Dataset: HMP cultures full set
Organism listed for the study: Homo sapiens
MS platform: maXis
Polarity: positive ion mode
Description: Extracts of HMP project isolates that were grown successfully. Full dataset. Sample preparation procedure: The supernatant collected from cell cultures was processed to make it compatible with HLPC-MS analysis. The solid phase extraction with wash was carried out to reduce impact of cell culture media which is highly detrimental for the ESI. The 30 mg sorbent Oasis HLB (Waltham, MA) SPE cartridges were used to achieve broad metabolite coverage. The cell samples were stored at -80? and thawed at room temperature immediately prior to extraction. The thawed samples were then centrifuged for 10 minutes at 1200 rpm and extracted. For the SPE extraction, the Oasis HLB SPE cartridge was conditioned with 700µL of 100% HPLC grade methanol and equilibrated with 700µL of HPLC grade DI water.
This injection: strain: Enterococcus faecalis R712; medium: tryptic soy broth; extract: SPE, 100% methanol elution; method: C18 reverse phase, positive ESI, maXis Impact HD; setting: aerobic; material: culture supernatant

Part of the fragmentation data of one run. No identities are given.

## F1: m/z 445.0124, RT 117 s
147.0121 : 100%
102.0057 : 77%
129.9906 : 66%
84.0020 : 58%
258.0025 : 29%
240.9806 : 27%
86.0534 : 15%
299.0006 : 14%
443.0705 : 14%
142.0215 : 12%
239.9963 : 10%
103.0053 : 10%
101.0229 : 10%
130.0300 : 8%
258.9814 : 8%
344.0370 : 7%
116.0179 : 6%
229.0138 : 6%
129.0084 : 6%
247.0227 : 6%
316.0090 : 6%
85.0020 : 5%
275.9952 : 5%
87.9958 : 5%
130.9944 : 5%
148.0142 : 5%
226.0330 : 5%
132.0423 : 4%

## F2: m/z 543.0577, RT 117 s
373.0188 : 100%
374.0226 : 14%
258.0016 : 13%
226.0233 : 13%
115.0327 : 7%
84.0029 : 7%
543.0582 : 6%
258.9821 : 6%
276.0064 : 5%
356.0036 : 4%
244.0255 : 4%
147.9958 : 4%
183.0678 : 4%
101.0234 : 3%
86.0526 : 3%
240.0006 : 3%
240.9801 : 3%
375.0224 : 3%
227.0268 : 3%
129.9909 : 3%
198.0392 : 3%
199.0420 : 3%
300.0324 : 2%
181.0223 : 2%
143.0553 : 2%
211.0535 : 2%

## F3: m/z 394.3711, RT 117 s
223.0624 : 100%
86.0527 : 88%
110.0191 : 84%
147.9936 : 81%
84.0382 : 64%
129.0448 : 64%
245.0127 : 62%
84.0028 : 61%
129.9938 : 55%
251.0470 : 45%
178.0570 : 37%
102.0058 : 33%
120.0267 : 30%
234.9985 : 28%
376.0386 : 26%
83.0188 : 23%
382.3660 : 23%
379.0565 : 22%
101.0599 : 21%
116.0160 : 20%
216.9895 : 19%
344.0128 : 19%
386.3762 : 19%
217.0197 : 17%
382.6954 : 17%
198.9894 : 17%
361.0548 : 17%
203.0145 : 16%

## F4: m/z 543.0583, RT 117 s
373.0197 : 100%
374.0229 : 18%
226.0241 : 15%
543.0602 : 6%
355.9994 : 5%
258.9839 : 4%
257.9992 : 4%
276.0055 : 4%
244.0266 : 3%
115.0343 : 3%
143.0554 : 3%
86.0531 : 3%
198.0385 : 2%
396.0632 : 2%
268.0544 : 2%
227.0282 : 2%
375.0222 : 2%

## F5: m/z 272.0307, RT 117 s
84.0018 : 100%
115.0322 : 65%
86.0543 : 52%
143.0556 : 45%
129.9917 : 37%
102.0070 : 32%
147.9947 : 31%
226.0204 : 26%
198.0369 : 25%
241.9859 : 19%
268.0555 : 18%
240.9791 : 18%
144.0514 : 15%
171.0386 : 15%
215.9354 : 15%
209.0708 : 12%
251.0366 : 12%
127.0262 : 12%
182.0146 : 12%
227.9577 : 12%
181.0114 : 11%
240.0511 : 11%
185.0402 : 10%
227.0271 : 10%
237.9875 : 9%
84.9857 : 9%
113.9183 : 9%
153.9797 : 9%

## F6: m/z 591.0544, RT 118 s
591.0534 : 100%
332.0104 : 44%
344.0409 : 43%
110.0187 : 35%
223.0620 : 26%
187.0282 : 22%
217.0267 : 18%
234.9928 : 13%
522.0058 : 13%
86.0542 : 13%
345.0459 : 13%
333.0145 : 12%
267.9816 : 12%
102.0065 : 11%
582.0590 : 11%
129.0431 : 11%
116.0184 : 11%
178.0574 : 11%
84.0391 : 11%
589.0466 : 11%
185.0146 : 10%
492.0011 : 10%
251.0483 : 9%
588.0615 : 9%
240.0348 : 8%
587.5623 : 8%
147.9969 : 8%
571.0365 : 7%

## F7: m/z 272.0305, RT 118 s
84.0020 : 100%
143.0533 : 60%
86.0535 : 56%
129.9912 : 52%
240.9824 : 44%
226.0226 : 37%
147.9953 : 25%
115.0299 : 24%
102.0085 : 23%
198.0352 : 13%
227.0128 : 12%
258.0027 : 10%
84.0372 : 8%
130.9880 : 7%
123.9742 : 7%
168.9875 : 6%
183.9987 : 6%
223.9814 : 6%
268.0569 : 6%
199.0379 : 6%
171.0384 : 6%
179.0078 : 6%
209.0484 : 6%
152.0027 : 6%
185.0455 : 6%
218.0304 : 5%
258.9870 : 5%
181.0143 : 5%

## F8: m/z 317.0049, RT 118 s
147.9942 : 100%
142.0239 : 75%
129.9908 : 41%
84.0027 : 28%
286.0466 : 26%
102.0056 : 24%
84.0382 : 22%
170.0069 : 15%
86.0550 : 13%
159.0428 : 12%
203.0349 : 11%
129.0451 : 11%
187.0186 : 11%
255.0123 : 10%
227.0198 : 10%
120.0245 : 9%
173.0563 : 9%
110.0232 : 8%
137.9836 : 8%
300.0449 : 8%
199.0274 : 7%
245.0270 : 7%
84.9684 : 7%
130.0272 : 7%
297.9945 : 7%
116.0146 : 6%
215.0739 : 6%
149.0013 : 6%

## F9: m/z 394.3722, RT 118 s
110.0195 : 100%
84.0378 : 95%
147.9944 : 77%
102.0070 : 74%
84.0016 : 68%
129.9916 : 60%
86.0529 : 59%
223.0615 : 56%
178.0597 : 53%
376.0347 : 45%
129.0429 : 44%
245.0152 : 44%
217.0294 : 35%
251.0433 : 29%
330.0447 : 27%
198.9876 : 22%
382.3647 : 18%
330.3829 : 17%
116.0172 : 16%
361.0475 : 14%
115.0331 : 14%
139.0245 : 13%
111.0223 : 13%
379.0420 : 13%
216.9906 : 13%
382.7050 : 12%
85.0406 : 12%
133.0032 : 12%

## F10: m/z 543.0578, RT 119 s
373.0201 : 100%
374.0231 : 17%
226.0247 : 14%
258.0021 : 6%
356.0002 : 5%
244.0281 : 5%
258.9850 : 4%
543.0573 : 4%
115.0335 : 3%
143.0548 : 3%
268.0553 : 3%
276.0081 : 3%
198.0395 : 3%
86.0531 : 2%
240.9808 : 2%
375.0250 : 2%

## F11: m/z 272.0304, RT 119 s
84.0018 : 100%
143.0542 : 91%
86.0530 : 53%
129.9919 : 50%
171.0404 : 20%
240.9843 : 20%
115.0354 : 16%
147.9952 : 15%
129.0429 : 15%
85.0065 : 13%
102.0081 : 13%
227.0070 : 11%
207.0279 : 10%
227.0291 : 10%
241.9812 : 9%
199.0354 : 8%
226.0219 : 8%
181.0282 : 8%
198.0384 : 8%
258.9805 : 7%
191.9512 : 7%
235.9953 : 7%
117.8963 : 7%
129.0049 : 7%
268.0641 : 7%
142.0281 : 6%
160.9141 : 6%
181.9096 : 6%

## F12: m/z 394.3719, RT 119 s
110.0199 : 100%
147.9955 : 86%
84.0018 : 73%
84.0384 : 60%
102.0058 : 56%
129.9914 : 51%
223.0611 : 48%
86.0535 : 43%
178.0577 : 42%
376.0352 : 39%
129.0436 : 36%
251.0500 : 27%
245.0135 : 27%
217.0263 : 22%
330.0438 : 18%
361.0506 : 18%
234.9915 : 18%
85.0042 : 18%
382.3672 : 16%
101.0239 : 15%
244.0283 : 15%
216.9919 : 15%
392.0227 : 14%
388.3749 : 14%
167.0104 : 14%
246.0113 : 13%
120.0261 : 12%
120.0109 : 12%
